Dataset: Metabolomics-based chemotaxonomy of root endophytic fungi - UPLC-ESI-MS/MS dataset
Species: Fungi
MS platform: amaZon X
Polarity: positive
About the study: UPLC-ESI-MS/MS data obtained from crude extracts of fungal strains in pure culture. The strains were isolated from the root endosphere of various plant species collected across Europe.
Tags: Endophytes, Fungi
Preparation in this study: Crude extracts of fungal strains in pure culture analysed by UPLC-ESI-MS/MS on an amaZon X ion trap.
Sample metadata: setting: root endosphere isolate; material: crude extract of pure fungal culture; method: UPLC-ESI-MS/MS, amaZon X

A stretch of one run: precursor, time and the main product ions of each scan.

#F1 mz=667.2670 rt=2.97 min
648.003;7 | 647.028;15 | 629.093;4 | 359.842;13 | 358.874;100 | 330.876;7

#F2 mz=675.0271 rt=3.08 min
657.023;28 | 656.038;68 | 640.046;25 | 639.026;96 | 638.047;49 | 621.048;15 | 619.992;20 | 604.024;31 | 602.977;100 | 600.955;8 | 587.013;11 | 584.996;7 | 563.971;15 | 557.910;9

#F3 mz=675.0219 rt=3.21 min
657.043;50 | 656.038;100 | 655.027;42 | 640.034;16 | 639.033;80 | 638.003;60 | 621.018;23 | 620.005;18 | 619.050;19 | 604.000;32 | 602.988;87 | 563.881;20 | 558.027;12 | 362.901;33

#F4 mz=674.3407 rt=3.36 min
657.116;43 | 656.000;62 | 655.082;26 | 654.934;100 | 654.085;44 | 638.096;31 | 636.039;36 | 619.018;22 | 602.925;60 | 587.919;23 | 521.972;28 | 441.853;28 | 363.925;28 | 348.922;33

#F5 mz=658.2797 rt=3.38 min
638.990;25 | 637.913;35 | 622.971;28 | 620.834;22 | 620.225;16 | 594.006;16 | 564.010;14 | 552.022;15 | 534.863;20 | 426.957;25 | 400.303;14 | 331.810;14 | 330.951;100 | 327.928;17

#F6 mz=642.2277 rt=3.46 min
625.050;67 | 624.055;100 | 623.068;10 | 622.128;7 | 607.062;26 | 606.055;10 | 596.100;8 | 589.041;11 | 556.012;16 | 554.992;47 | 537.991;19 | 536.987;58 | 519.954;9 | 518.934;19

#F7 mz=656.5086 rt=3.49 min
640.036;18 | 639.059;30 | 638.039;57 | 637.078;33 | 636.020;18 | 621.022;100 | 620.001;50 | 602.943;23 | 593.021;14 | 591.989;17 | 571.010;15 | 532.934;17 | 514.898;18 | 495.897;30

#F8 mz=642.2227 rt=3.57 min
624.044;100 | 606.998;47 | 606.101;58 | 597.148;53 | 596.089;49 | 578.012;70 | 570.048;71 | 555.026;58 | 549.974;64 | 538.980;92 | 538.002;44 | 536.980;50 | 523.979;46 | 518.993;49

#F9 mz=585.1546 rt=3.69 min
567.087;91 | 566.248;50 | 564.973;48 | 561.428;57 | 557.037;96 | 549.945;73 | 540.037;100 | 523.896;50 | 507.418;71 | 459.147;72 | 360.850;56 | 332.866;49 | 306.991;48 | 300.898;57

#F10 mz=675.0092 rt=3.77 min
657.987;10 | 656.983;39 | 656.028;88 | 655.037;50 | 639.994;19 | 639.037;79 | 638.032;93 | 637.146;14 | 621.995;12 | 621.029;28 | 620.015;40 | 604.031;38 | 602.987;100 | 601.999;16

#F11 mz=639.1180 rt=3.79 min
621.142;8 | 620.012;6 | 619.088;6 | 617.345;5 | 557.952;7 | 513.961;7 | 441.799;5 | 439.678;4 | 351.987;5 | 331.902;14 | 330.902;100 | 328.912;22 | 313.881;5 | 312.874;5

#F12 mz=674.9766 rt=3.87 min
657.950;17 | 657.024;71 | 656.122;28 | 655.127;100 | 639.174;14 | 638.023;14 | 627.097;15 | 614.149;15 | 513.939;25 | 445.831;25 | 444.818;35 | 442.983;14 | 400.820;20 | 381.902;16
